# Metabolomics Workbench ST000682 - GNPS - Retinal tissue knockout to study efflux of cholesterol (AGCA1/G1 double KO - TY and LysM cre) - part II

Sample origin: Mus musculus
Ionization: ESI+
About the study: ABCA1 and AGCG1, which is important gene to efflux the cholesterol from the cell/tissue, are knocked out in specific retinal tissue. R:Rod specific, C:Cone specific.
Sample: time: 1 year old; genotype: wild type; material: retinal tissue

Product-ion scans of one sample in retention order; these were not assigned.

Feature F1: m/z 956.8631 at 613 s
601.5211:10 | 603.5324:3 |
649.5209:7 | 651.5385:5 |
675.5383:3 | 903.7433:5 |
931.7744:8 | 939.8134:23 |
942.8403:10 | 948.8033:100

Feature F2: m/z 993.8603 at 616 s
901.7222:38 | 919.7136:100 |
919.8361:5 | 920.2820:5 |
993.8476:19

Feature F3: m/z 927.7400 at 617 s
287.2368:2 | 313.2729:2 |
551.5038:20 | 575.5006:5 |
599.5032:13 | 855.7440:4 |
863.7896:2 | 865.7285:3 |
872.7715:51 | 927.7422:100

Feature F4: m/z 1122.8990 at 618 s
627.5317:17 | 651.5366:11 |
671.5053:4 | 927.7419:7 |
955.7761:4 | 972.7999:100 |
1061.8315:5 | 1122.8839:35

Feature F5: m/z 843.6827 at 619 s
59.0602:2 | 260.2616:3 |
843.6785:100

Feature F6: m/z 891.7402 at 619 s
59.0629:4 | 879.7420:23 |
886.7765:12 | 889.7980:100

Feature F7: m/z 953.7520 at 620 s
577.5190:15 | 603.5350:16 |
625.5201:19 | 651.5345:14 |
889.7957:8 | 891.7888:6 |
907.7698:14 | 924.8022:100 |
925.3111:10 | 953.7524:51

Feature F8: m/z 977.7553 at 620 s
629.5498:21 | 651.5320:4 |
653.5511:3 | 673.5159:4 |
924.8013:11 | 953.7598:14 |
957.7936:4 | 974.8195:100

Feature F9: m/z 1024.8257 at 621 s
629.5493:15 | 651.5354:8 |
673.5194:4 | 679.5677:9 |
924.7953:8 | 953.7568:9 |
953.8024:4 | 974.8185:100 |
977.6656:3 | 977.7596:18 |
977.8205:39 | 1024.8400:80

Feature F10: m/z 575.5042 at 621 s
57.0747:1 | 67.0564:1 |
123.1163:2 | 135.1180:3 |
137.1306:3 | 140.0633:1 |
149.0232:18 | 150.0274:6 |
151.1507:1 | 205.0849:6 |
206.0883:3 | 206.0998:1 |
239.2359:1 | 245.2262:1 |
263.2348:3 | 279.1595:20 |
280.1620:18 | 309.1357:1 |
309.1852:2 | 309.2270:5 |
309.2722:1 | 575.4989:100

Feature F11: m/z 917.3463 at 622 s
610.9076:5 | 611.8793:34 |
612.8843:100 | 613.8901:81 |
614.8959:21 | 914.4228:5 |
917.3450:72

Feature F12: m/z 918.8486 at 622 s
612.8864:16 | 613.8914:100 |
614.8947:73 | 615.9012:8

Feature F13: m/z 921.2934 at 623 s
611.8779:1 | 612.8869:2 |
613.8934:11 | 614.8961:24 |
615.8977:26 | 616.9006:23 |
617.9017:1 | 632.8559:1 |
633.8598:1 | 918.3577:3 |
919.3527:3 | 921.3058:100

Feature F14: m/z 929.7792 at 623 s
613.8944:3 | 614.8955:12 |
615.9000:18 | 616.9005:18 |
921.2983:100

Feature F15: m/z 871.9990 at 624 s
537.4867:32 | 549.4858:10 |
551.5042:12 | 563.5015:55 |
565.5212:10 | 577.5182:30 |
613.8926:63 | 651.5334:6 |
836.5302:4 | 836.6105:4 |
836.7726:100

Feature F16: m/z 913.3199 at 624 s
537.4877:1 | 563.5037:2 |
577.5174:1 | 607.8538:3 |
608.8604:27 | 609.8665:31 |
610.8724:27 | 611.8798:18 |
612.8858:11 | 613.8927:8 |
836.7739:6 | 910.4054:1 |
913.3200:100

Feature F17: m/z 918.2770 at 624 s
608.8627:3 | 609.8700:4 |
610.8758:4 | 611.8938:11 |
612.8851:49 | 613.8907:100 |
614.8986:43 | 615.5245:9 |
615.8964:15 | 913.3250:6 |
915.4243:7

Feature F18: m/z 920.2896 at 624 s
612.8877:13 | 613.8925:100 |
614.8954:98 | 615.8981:97 |
616.9024:6 | 917.4167:4 |
918.3535:6

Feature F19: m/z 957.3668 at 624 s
59.0633:7 | 613.8934:25 |
614.8973:65 | 615.8997:76 |
616.9027:3 | 920.3056:100 |
957.3692:77

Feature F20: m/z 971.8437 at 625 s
613.8952:8 | 614.8915:26 |
615.8964:31 | 920.3026:55 |
957.3696:100 | 957.7833:7

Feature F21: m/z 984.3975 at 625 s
88.1129:6 | 613.8948:8 |
614.8970:21 | 615.8963:24 |
920.2900:73 | 957.3687:100 |
957.7842:12 | 971.7468:6 |
971.8724:45 | 984.4028:32

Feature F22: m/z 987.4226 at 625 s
88.1133:19 | 613.9006:4 |
614.8966:11 | 615.9009:13 |
905.7589:14 | 920.3018:37 |
957.3610:67 | 957.7859:6 |
971.7437:5 | 971.8654:26 |
984.2651:5 | 984.4044:24 |
984.7713:3 | 984.8214:2 |
984.9047:3 | 987.4182:100

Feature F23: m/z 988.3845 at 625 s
88.1134:45 | 89.0719:4 |
612.8833:6 | 613.8917:7 |
614.8989:14 | 615.9033:21 |
905.7564:62 | 906.7609:18 |
920.3015:48 | 920.3770:10 |
929.7411:4 | 929.7813:4 |
957.3658:100 | 957.7828:10 |
971.7183:4 | 971.8514:21 |
971.8934:20 | 984.2803:11 |
984.4055:42 | 984.6784:4 |
984.7900:7 | 984.8656:6

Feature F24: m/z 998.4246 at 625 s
615.8951:4 | 905.7632:10 |
906.7659:9 | 920.2896:6 |
957.3693:19 | 971.8738:5 |
984.4008:6 | 987.4131:54 |
988.4264:100 | 988.7487:3 |
998.4167:6

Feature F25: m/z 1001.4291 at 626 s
652.5419:3 | 655.5604:6 |
656.5711:12 | 905.7542:11 |
906.7608:8 | 916.2742:4 |
919.2868:9 | 920.2978:6 |
920.3611:3 | 957.3732:17 |
971.8577:7 | 984.4048:4 |
984.8218:5 | 987.4210:44 |
987.7614:9 | 988.4218:100 |
988.7755:3 | 998.2881:32 |
998.4224:14 | 998.7728:16 |
998.8941:4 | 1001.4308:41

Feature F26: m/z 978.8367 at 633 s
577.5198:42 | 603.5364:25 |
629.5530:4 | 630.5543:4 |
631.5676:3 | 679.5687:4 |
876.7965:3 | 912.8037:4 |
929.8241:100 | 961.8264:6 |
978.8499:76

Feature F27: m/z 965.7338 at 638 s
869.7607:8 | 907.7755:9 |
926.8148:27 | 943.8431:100 |
944.3714:5

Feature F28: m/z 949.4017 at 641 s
644.9402:4 | 928.8307:4 |
933.7899:100 | 949.3998:16

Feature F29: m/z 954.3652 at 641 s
312.2398:4 | 605.5493:11 |
607.5672:15 | 608.5698:46 |
609.5723:38 | 612.8873:5 |
613.8997:4 | 627.5361:6 |
644.9435:11 | 645.9496:6 |
651.5377:4 | 652.5387:16 |
653.5432:27 | 655.5656:12 |
657.5810:6 | 681.5817:11 |
933.7893:100 | 937.8163:28 |
949.3988:53 | 949.7576:57 |
949.9067:5 | 954.3607:29

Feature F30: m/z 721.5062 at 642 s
301.1408:16 | 413.2653:100

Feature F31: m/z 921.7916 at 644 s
59.0629:5 | 577.5193:3 |
591.5381:7 | 617.5496:3 |
721.4910:6 | 864.8027:8 |
890.8132:48 | 895.7845:100

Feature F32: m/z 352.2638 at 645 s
74.0974:49 | 149.0228:100

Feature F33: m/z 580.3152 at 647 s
301.1418:100 | 302.1449:94

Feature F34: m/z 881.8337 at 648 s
551.5037:4 | 577.5199:52 |
579.5342:52 | 580.5330:4 |
605.5507:43 | 607.5612:6 |
878.8182:100 | 881.8263:33

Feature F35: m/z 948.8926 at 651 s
580.5370:6 | 591.5671:3 |
907.8449:4 | 930.7401:3 |
930.8586:6 | 936.8909:100 |
945.8632:9 | 948.8981:28

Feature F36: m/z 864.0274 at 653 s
301.1414:39 | 563.5395:5 |
564.5420:10 | 578.5229:4 |
579.2922:6 | 579.5344:100 |
589.5535:8 | 590.5559:17 |
846.8082:6

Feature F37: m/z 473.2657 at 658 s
59.0625:52 | 161.0989:14 |
163.1117:5 | 164.0673:5 |
176.0214:17 | 177.1319:8 |
178.1215:13 | 203.1133:6 |
215.9687:8 | 217.0477:5 |
217.1526:10 | 218.1553:5 |
220.1357:18 | 233.1898:18 |
234.1851:100 | 276.0897:6 |
276.1207:8 | 276.1646:6 |
276.1952:73 | 357.1499:6 |
413.2691:5 | 473.2645:91

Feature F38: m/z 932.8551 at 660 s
603.5335:6 | 605.5463:10 |
631.5599:11 | 633.5797:14 |
659.5974:5 | 880.8361:3 |
911.8038:100 | 932.8628:76

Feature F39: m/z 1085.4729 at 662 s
577.5188:2 | 579.5337:3 |
605.5500:11 | 607.5643:6 |
633.5807:4 | 634.9327:2 |
635.5976:3 | 906.8456:48 |
1085.4807:100

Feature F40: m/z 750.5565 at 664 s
88.1134:4 | 369.3507:7 |
579.5346:8 | 601.5159:11 |
661.5857:100 | 699.4919:39 |
750.5560:47

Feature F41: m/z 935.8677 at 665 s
59.0626:6 | 369.3542:6 |
579.5266:5 | 579.5501:3 |
601.5217:10 | 661.5915:89 |
699.4943:44 | 750.5598:100 |
750.7693:3

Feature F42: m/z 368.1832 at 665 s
88.1129:100 | 89.1160:46 |
90.1197:9 | 101.0601:5 |
199.9652:5 | 323.3130:3 |
351.2352:13

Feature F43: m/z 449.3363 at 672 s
59.0629:100 | 251.0010:3 |
327.0802:16 | 327.1859:5 |
449.3383:45

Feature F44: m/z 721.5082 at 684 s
301.1411:100 | 451.2186:4 |
579.2932:19 | 579.5349:12 |
580.5367:4

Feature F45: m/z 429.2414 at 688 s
59.0613:3 | 88.1138:3 |
137.0930:3 | 149.0946:4 |
163.1103:10 | 165.0904:33 |
177.0890:4 | 191.1032:4 |
201.1313:3 | 203.1339:2 |
205.1252:4 | 219.1366:2 |
233.1592:2 | 279.0892:4 |
324.9632:3 | 337.1041:9 |
337.1597:5 | 337.2124:69 |
337.2840:5 | 344.1388:2 |
371.1662:8 | 429.2375:100

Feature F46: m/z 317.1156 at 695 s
88.1151:2 | 128.9528:4 |
168.9457:2 | 196.9179:1 |
213.0041:1 | 216.0648:1 |
230.1458:1 | 232.9550:2 |
234.0495:1 | 234.1294:1 |
235.0970:1 | 248.9754:1 |
256.8853:2 | 257.2738:1 |
274.9746:3 | 275.1315:1 |
292.9496:1 | 292.9860:8 |
299.1579:3 | 300.1551:1 |
300.2594:2 | 317.1164:100

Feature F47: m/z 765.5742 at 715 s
102.1275:4 | 579.5432:5 |
580.5373:52 | 623.5036:7 |
624.5060:100 | 650.5292:4

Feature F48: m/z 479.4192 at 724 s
88.1131:100 | 89.1161:24

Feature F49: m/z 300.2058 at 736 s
88.1132:14 | 102.1278:6 |
130.9384:18 | 133.0830:7 |
166.9860:8 | 186.9989:13 |
188.0046:7 | 197.9489:21 |
198.9875:9 | 199.1421:7 |
239.9975:51 | 244.0666:6 |
247.1630:6 | 258.0060:6 |
258.9554:14 | 265.1796:8 |
265.2133:14 | 265.2540:10 |
283.1755:100 | 283.2253:9 |
283.2632:39 | 300.2035:74

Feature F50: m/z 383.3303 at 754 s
81.0701:3 | 131.0862:5 |
149.0228:100 | 171.1132:4 |
205.0869:17 | 219.0565:6 |
279.0969:10 | 279.1596:15 |
301.1432:23 | 383.3306:75

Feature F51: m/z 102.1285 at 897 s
58.0681:6 | 60.0467:100 |
60.0829:19 | 102.1286:39
